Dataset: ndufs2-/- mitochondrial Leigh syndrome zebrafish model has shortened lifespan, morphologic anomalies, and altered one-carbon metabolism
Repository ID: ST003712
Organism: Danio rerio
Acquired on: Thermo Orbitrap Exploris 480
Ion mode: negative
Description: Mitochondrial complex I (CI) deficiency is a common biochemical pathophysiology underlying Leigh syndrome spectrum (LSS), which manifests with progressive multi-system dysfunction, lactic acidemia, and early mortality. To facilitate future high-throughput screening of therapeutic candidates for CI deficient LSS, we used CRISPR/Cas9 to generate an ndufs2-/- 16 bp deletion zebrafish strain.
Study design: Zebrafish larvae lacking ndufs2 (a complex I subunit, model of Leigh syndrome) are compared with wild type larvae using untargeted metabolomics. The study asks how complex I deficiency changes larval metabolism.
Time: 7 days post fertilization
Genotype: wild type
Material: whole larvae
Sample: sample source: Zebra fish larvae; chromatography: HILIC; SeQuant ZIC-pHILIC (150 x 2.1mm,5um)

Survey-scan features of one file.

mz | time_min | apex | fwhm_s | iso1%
132.031 | 8.19 | 7.6e6 | 4 | -
225.065 | 8.21 | 3.6e6 | 10 | 7
267.073 | 8.24 | 4.7e6 | 11 | 10
160.062 | 8.26 | 2.9e6 | 9 | 6
132.031 | 8.28 | 8.4e7 | 9 | 0
175.025 | 8.28 | 1.2e7 | 13 | -
248.974 | 8.28 | 3.7e6 | 44 | -
133.034 | 8.31 | 3.7e6 | 10 | 17
256.237 | 8.31 | 2.5e6 | 28 | 7
132.031 | 8.33 | 6.9e7 | 10 | 0
168.043 | 8.33 | 9.6e6 | 13 | -
175.048 | 8.36 | 8.8e6 | 9 | 4
428.027 | 8.36 | 6.0e6 | 9 | 11
487.101 | 8.36 | 3.6e6 | 9 | 15
89.036 | 8.36 | 2.9e6 | 9 | -
132.042 | 8.38 | 5.4e6 | 7 | 3
110.986 | 8.38 | 4.4e6 | 6 | -
291.084 | 8.38 | 4.3e6 | 7 | 10
854.873 | 8.38 | 2.1e6 | 16 | 91
273.039 | 8.40 | 2.9e7 | 10 | 8
302.100 | 8.40 | 4.5e6 | 9 | 12
191.020 | 8.40 | 3.1e6 | 20 | -
203.057 | 8.43 | 1.1e7 | 16 | -
231.063 | 8.43 | 4.2e6 | 10 | 9
188.057 | 8.45 | 4.0e6 | 9 | 6
161.046 | 8.47 | 3.1e6 | 11 | 7
165.020 | 8.50 | 1.0e7 | 14 | -
174.041 | 8.50 | 7.9e6 | 4 | -
131.035 | 8.50 | 5.1e6 | 4 | -
140.012 | 8.50 | 4.5e6 | 4 | -
175.044 | 8.54 | 4.8e6 | 4 | -
191.020 | 8.54 | 3.9e6 | 7 | 7
147.030 | 8.54 | 2.5e6 | 21 | -
131.035 | 8.57 | 1.8e7 | 6 | 6
281.032 | 8.57 | 4.6e6 | 4 | -
171.007 | 8.57 | 3.6e6 | 4 | 7
114.020 | 8.57 | 2.1e6 | 6 | -
303.014 | 8.59 | 2.1e6 | 7 | -
140.012 | 8.62 | 4.2e7 | 6 | 2
171.007 | 8.62 | 6.8e6 | 6 | 4
174.043 | 8.62 | 3.2e6 | 10 | -
239.078 | 8.62 | 2.7e6 | 10 | 8
210.029 | 8.64 | 3.7e7 | 4 | -
179.056 | 8.64 | 4.2e6 | 9 | 6
192.018 | 8.64 | 3.2e6 | 4 | -
128.010 | 8.64 | 3.1e6 | 11 | -
140.012 | 8.66 | 2.0e7 | 9 | -
283.265 | 8.66 | 1.4e7 | 16 | -
130.051 | 8.66 | 6.5e6 | 7 | 6
114.020 | 8.66 | 4.4e6 | 9 | 5
156.031 | 8.66 | 2.8e6 | 10 | 7
89.025 | 8.66 | 2.1e6 | 14 | -
174.041 | 8.69 | 4.6e8 | 7 | 7
96.970 | 8.69 | 2.2e7 | 6 | -
289.995 | 8.69 | 7.4e6 | 4 | 6
351.048 | 8.69 | 2.9e6 | 10 | 8
219.979 | 8.69 | 2.5e6 | 11 | -
176.936 | 8.69 | 2.3e6 | 4 | -
606.075 | 8.71 | 6.6e7 | 6 | -
501.032 | 8.71 | 2.2e6 | 7 | 12
421.065 | 8.74 | 5.8e7 | 9 | 9
632.101 | 8.74 | 2.2e7 | 9 | 12
192.018 | 8.74 | 1.7e7 | 9 | 5
843.138 | 8.74 | 1.1e7 | 9 | 14
165.020 | 8.74 | 4.2e6 | 36 | -
1054.173 | 8.74 | 4.1e6 | 7 | 24
120.981 | 8.74 | 3.5e6 | 11 | -
232.011 | 8.74 | 3.5e6 | 14 | 6
211.032 | 8.76 | 6.9e6 | 11 | 2
302.534 | 8.78 | 5.0e6 | 11 | 21
203.057 | 8.81 | 8.2e6 | 57 | -
112.052 | 8.81 | 7.7e6 | 20 | 5
117.020 | 8.81 | 7.3e6 | 4 | -
128.010 | 8.81 | 3.0e6 | 6 | 5
224.024 | 8.81 | 2.9e6 | 6 | 6
606.075 | 8.83 | 1.2e8 | 10 | 18
613.141 | 8.83 | 8.8e6 | 13 | 23
445.054 | 8.83 | 5.3e6 | 9 | 12
256.237 | 8.83 | 2.6e6 | 54 | 9
248.974 | 8.83 | 2.3e6 | 7 | -
221.061 | 8.88 | 3.2e6 | 12 | 8
227.044 | 8.88 | 2.1e6 | 9 | -
147.030 | 8.90 | 8.8e6 | 9 | 5
347.040 | 8.90 | 6.2e6 | 10 | 11
291.084 | 8.90 | 3.5e6 | 16 | 12
191.020 | 8.90 | 2.8e6 | 13 | -
176.936 | 8.93 | 6.2e6 | 4 | -
399.047 | 8.93 | 6.1e6 | 9 | 8
194.947 | 8.93 | 6.0e6 | 4 | -
117.020 | 8.95 | 4.5e7 | 9 | 5
426.023 | 8.95 | 4.7e6 | 11 | 11
229.012 | 8.95 | 3.7e6 | 11 | 7
96.970 | 8.97 | 7.0e7 | 6 | -
194.947 | 8.97 | 3.9e7 | 6 | 0
216.929 | 8.97 | 2.2e6 | 6 | -
96.970 | 9.00 | 8.1e7 | 4 | -
176.936 | 9.00 | 2.6e7 | 10 | -
128.010 | 9.00 | 3.3e6 | 16 | -
174.947 | 9.00 | 2.8e6 | 16 | -
96.970 | 9.02 | 7.4e7 | 9 | 0
220.884 | 9.02 | 4.5e6 | 9 | -
292.924 | 9.02 | 4.3e6 | 10 | -
414.847 | 9.02 | 3.6e6 | 9 | 5
194.947 | 9.05 | 3.6e7 | 7 | 0
216.929 | 9.05 | 2.3e6 | 13 | -
145.015 | 9.07 | 8.5e6 | 6 | -
248.974 | 9.07 | 3.1e6 | 9 | 3
96.970 | 9.09 | 6.1e7 | 11 | 0
261.008 | 9.12 | 2.4e6 | 11 | 9
101.025 | 9.14 | 6.8e6 | 10 | 5
128.010 | 9.14 | 3.3e6 | 43 | -
259.023 | 9.17 | 1.1e7 | 14 | 6
248.974 | 9.17 | 2.6e6 | 19 | -
133.015 | 9.19 | 4.9e6 | 4 | -
289.034 | 9.21 | 1.4e7 | 9 | 7
133.015 | 9.28 | 7.6e7 | 6 | 0
163.025 | 9.31 | 2.8e6 | 9 | 7
133.015 | 9.33 | 1.0e8 | 6 | 0
115.004 | 9.33 | 7.0e6 | 7 | 5
134.018 | 9.33 | 4.8e6 | 10 | 1
133.015 | 9.36 | 8.7e7 | 9 | 0
89.025 | 9.36 | 2.3e6 | 14 | -
133.015 | 9.38 | 6.9e7 | 4 | 0
572.114 | 9.40 | 6.0e6 | 9 | 20
565.049 | 9.43 | 5.6e7 | 11 | 17
210.008 | 9.43 | 2.7e6 | 11 | 7
165.020 | 9.45 | 2.7e6 | 23 | -
128.036 | 9.45 | 2.2e6 | 53 | -
248.974 | 9.45 | 2.1e6 | 17 | -
259.023 | 9.48 | 2.4e7 | 10 | 6
135.030 | 9.48 | 7.8e6 | 6 | -
191.020 | 9.48 | 4.6e6 | 17 | -
221.031 | 9.48 | 3.7e6 | 10 | 8
625.936 | 9.50 | 4.7e6 | 6 | 20
284.268 | 9.52 | 2.5e6 | 47 | -
135.030 | 9.55 | 2.0e7 | 11 | 4
207.015 | 9.55 | 7.5e6 | 10 | 8
152.987 | 9.55 | 6.0e6 | 6 | 3
198.005 | 9.55 | 4.5e6 | 6 | -
252.491 | 9.55 | 2.5e6 | 6 | -
205.036 | 9.55 | 2.1e6 | 4 | -
505.989 | 9.57 | 2.5e8 | 14 | 11
587.980 | 9.57 | 6.1e7 | 14 | 17
516.974 | 9.57 | 3.8e7 | 11 | 34
527.959 | 9.57 | 2.7e7 | 13 | 6
426.023 | 9.57 | 2.5e7 | 14 | 13
284.979 | 9.57 | 2.4e7 | 11 | 4
293.486 | 9.57 | 2.3e7 | 13 | -
528.460 | 9.57 | 5.9e6 | 11 | 57
517.973 | 9.57 | 3.5e6 | 10 | 39
263.978 | 9.57 | 3.4e6 | 11 | -
285.978 | 9.57 | 3.4e6 | 14 | 18
1012.986 | 9.57 | 3.0e6 | 13 | 30
603.958 | 9.57 | 3.0e6 | 14 | 22
293.988 | 9.57 | 2.7e6 | 13 | -
281.464 | 9.57 | 2.7e6 | 11 | -
301.475 | 9.57 | 2.6e6 | 9 | -
524.963 | 9.57 | 2.5e6 | 11 | 8
545.969 | 9.57 | 2.4e6 | 14 | -
263.476 | 9.59 | 5.0e7 | 14 | 14
781.457 | 9.59 | 6.6e6 | 10 | 58
1034.955 | 9.59 | 5.5e6 | 11 | 42
506.987 | 9.59 | 4.7e6 | 10 | -
263.976 | 9.59 | 4.6e6 | 13 | -
294.485 | 9.59 | 3.0e6 | 9 | -
201.026 | 9.62 | 7.5e6 | 16 | 7
264.475 | 9.62 | 7.2e6 | 13 | -
96.970 | 9.62 | 5.1e6 | 17 | -
217.003 | 9.62 | 4.0e6 | 7 | 8
134.047 | 9.62 | 2.2e6 | 6 | -
589.978 | 9.64 | 8.6e6 | 14 | 13
205.036 | 9.64 | 8.1e6 | 10 | 7
261.008 | 9.64 | 6.0e6 | 9 | 11
527.971 | 9.64 | 4.5e6 | 19 | 12
221.031 | 9.76 | 2.5e6 | 11 | 9
250.040 | 9.78 | 4.4e6 | 10 | 9
256.237 | 9.78 | 2.5e6 | 161 | -
742.070 | 9.78 | 2.1e6 | 14 | 29
191.020 | 9.81 | 5.4e6 | 16 | -
611.146 | 9.83 | 3.1e7 | 11 | 22
305.069 | 9.83 | 6.3e6 | 11 | 22
633.128 | 9.83 | 2.1e6 | 11 | 22
203.057 | 9.88 | 6.3e6 | 14 | -
236.024 | 9.88 | 5.2e6 | 9 | 7
165.020 | 9.88 | 3.2e6 | 14 | -
112.052 | 9.88 | 2.6e6 | 9 | -
128.010 | 9.88 | 2.5e6 | 10 | -
165.020 | 10.00 | 3.1e6 | 10 | -
205.036 | 10.02 | 7.5e6 | 9 | 8
191.020 | 10.05 | 6.7e6 | 6 | 7
203.057 | 10.05 | 5.5e6 | 25 | -
128.010 | 10.05 | 2.5e6 | 13 | -
248.974 | 10.05 | 2.1e6 | 23 | -
184.986 | 10.07 | 7.2e6 | 16 | 4
210.973 | 10.07 | 2.1e6 | 6 | -
96.960 | 10.07 | 2.1e6 | 4 | -
184.986 | 10.10 | 8.1e6 | 12 | 3
288.950 | 10.10 | 4.1e6 | 7 | -
194.927 | 10.10 | 2.6e6 | 4 | -
88.988 | 10.12 | 1.6e7 | 6 | 2
282.954 | 10.12 | 3.4e6 | 6 | -
196.924 | 10.14 | 7.2e6 | 4 | -
248.974 | 10.14 | 2.2e6 | 19 | -
96.960 | 10.19 | 9.1e7 | 7 | 0
88.988 | 10.19 | 7.0e6 | 6 | -
216.910 | 10.19 | 6.3e6 | 10 | -
194.928 | 10.22 | 1.1e8 | 6 | 0
112.052 | 10.22 | 2.6e6 | 22 | -
128.010 | 10.22 | 2.5e6 | 32 | -
96.960 | 10.24 | 9.0e7 | 9 | -
194.928 | 10.26 | 6.3e7 | 6 | -
604.071 | 10.26 | 2.4e6 | 12 | -
174.938 | 10.26 | 2.3e6 | 13 | -
191.020 | 10.29 | 6.0e6 | 4 | -
138.971 | 10.29 | 4.1e6 | 9 | -
482.962 | 10.36 | 1.7e7 | 6 | -
294.994 | 10.41 | 3.2e6 | 16 | 8
505.990 | 10.41 | 2.9e6 | 24 | -
191.020 | 10.43 | 7.6e7 | 17 | 0
482.962 | 10.43 | 2.3e7 | 9 | 10
203.057 | 10.43 | 5.2e6 | 23 | -
111.009 | 10.43 | 2.9e6 | 20 | 5
251.962 | 10.43 | 2.7e6 | 10 | 4
372.971 | 10.43 | 2.2e6 | 16 | 11
192.023 | 10.46 | 5.4e6 | 19 | 4
564.953 | 10.46 | 5.1e6 | 13 | 15
402.996 | 10.46 | 2.6e6 | 13 | 10
264.943 | 10.46 | 2.3e6 | 7 | 4
166.975 | 10.48 | 5.4e6 | 11 | 4
481.978 | 10.62 | 8.6e6 | 13 | 9
363.035 | 10.62 | 4.8e6 | 11 | 11
165.020 | 10.62 | 2.4e6 | 16 | -
281.481 | 10.62 | 2.2e6 | 13 | 6
194.906 | 10.69 | 4.4e6 | 9 | -
173.010 | 10.74 | 2.8e6 | 9 | 6
191.020 | 10.79 | 1.4e7 | 7 | -
203.057 | 10.86 | 4.7e6 | 82 | -
165.020 | 10.86 | 3.4e6 | 89 | 10
128.010 | 10.89 | 2.8e6 | 26 | -
338.989 | 10.89 | 2.2e6 | 17 | 7
194.906 | 10.96 | 1.0e7 | 7 | -
191.020 | 10.96 | 9.2e6 | 7 | -
191.020 | 11.08 | 1.5e7 | 13 | -
251.024 | 11.08 | 2.5e6 | 10 | 8
521.984 | 11.10 | 1.6e7 | 14 | 11
194.906 | 11.10 | 1.2e7 | 11 | -
603.975 | 11.10 | 3.3e6 | 14 | 16
271.473 | 11.10 | 2.7e6 | 13 | 4
283.265 | 11.15 | 1.1e7 | 83 | -
289.003 | 11.17 | 2.5e6 | 13 | 10
194.906 | 11.29 | 1.4e7 | 12 | -
579.028 | 11.36 | 7.5e6 | 11 | -
194.906 | 11.44 | 1.2e7 | 12 | -
128.010 | 11.56 | 2.9e6 | 49 | -
272.884 | 11.65 | 4.6e6 | 82 | -
194.906 | 11.72 | 1.6e7 | 7 | 0
195.906 | 11.72 | 2.6e6 | 81 | 9
116.929 | 11.75 | 3.3e6 | 6 | -
194.906 | 11.82 | 1.4e7 | 9 | -
116.929 | 12.01 | 3.0e6 | 20 | -
128.010 | 12.01 | 2.9e6 | 9 | -
128.010 | 12.11 | 2.8e6 | 7 | -
172.958 | 12.13 | 2.3e6 | 17 | -
191.020 | 12.13 | 2.1e6 | 7 | -
194.906 | 12.23 | 9.5e6 | 7 | -
191.020 | 12.23 | 5.4e6 | 4 | -
165.020 | 12.23 | 3.0e6 | 11 | -
191.020 | 12.30 | 1.9e7 | 14 | -
342.045 | 12.30 | 4.2e6 | 7 | -
196.062 | 12.32 | 3.1e6 | 7 | -
210.992 | 12.35 | 2.6e6 | 7 | -
358.019 | 12.35 | 2.2e6 | 9 | 16
320.063 | 12.37 | 1.8e8 | 14 | 12
240.052 | 12.37 | 2.6e7 | 14 | 10
419.988 | 12.37 | 7.3e6 | 13 | 12
663.115 | 12.37 | 6.1e6 | 10 | 23
284.042 | 12.37 | 4.2e6 | 14 | 16
641.133 | 12.37 | 2.9e6 | 10 | 22
216.052 | 12.37 | 2.6e6 | 13 | 9
302.052 | 12.39 | 8.0e7 | 14 | 12
283.265 | 12.39 | 1.2e7 | 39 | 21
196.062 | 12.39 | 3.0e6 | 7 | 13
679.089 | 12.39 | 2.7e6 | 10 | 22
128.010 | 12.42 | 2.2e6 | 11 | -
191.020 | 12.54 | 1.8e7 | 11 | 8
303.056 | 12.54 | 4.7e6 | 7 | -
194.906 | 12.56 | 5.2e6 | 6 | -
165.020 | 12.58 | 3.4e6 | 17 | -
128.010 | 12.61 | 2.2e6 | 16 | -
194.906 | 12.70 | 5.3e6 | 42 | -
165.020 | 12.70 | 3.5e6 | 17 | -
203.057 | 12.73 | 3.5e6 | 17 | -
172.958 | 12.73 | 2.6e6 | 10 | -
128.010 | 12.78 | 2.6e6 | 10 | -
128.010 | 12.90 | 2.9e6 | 12 | -
203.057 | 13.09 | 3.4e6 | 62 | -
165.020 | 13.09 | 2.9e6 | 19 | -
172.958 | 13.11 | 3.0e6 | 27 | -
128.011 | 13.11 | 2.9e6 | 19 | -
191.020 | 13.11 | 2.8e6 | 37 | -
173.105 | 13.14 | 3.8e6 | 9 | 8
283.265 | 13.18 | 1.0e7 | 76 | -
128.010 | 13.33 | 3.0e6 | 17 | -
194.906 | 13.35 | 3.0e6 | 9 | -
141.017 | 13.69 | 2.1e6 | 86 | -
128.010 | 13.76 | 2.6e6 | 24 | -
165.020 | 13.90 | 2.9e6 | 24 | -
203.057 | 13.90 | 2.9e6 | 17 | -
172.958 | 13.90 | 2.5e6 | 14 | -
128.010 | 14.00 | 2.4e6 | 7 | -
128.010 | 14.16 | 2.5e6 | 22 | -
203.057 | 14.26 | 2.7e6 | 22 | -
165.020 | 14.26 | 2.6e6 | 25 | -
172.958 | 14.26 | 2.1e6 | 25 | -
283.265 | 14.33 | 9.6e6 | 25 | -
179.015 | 14.45 | 2.7e6 | 115 | -
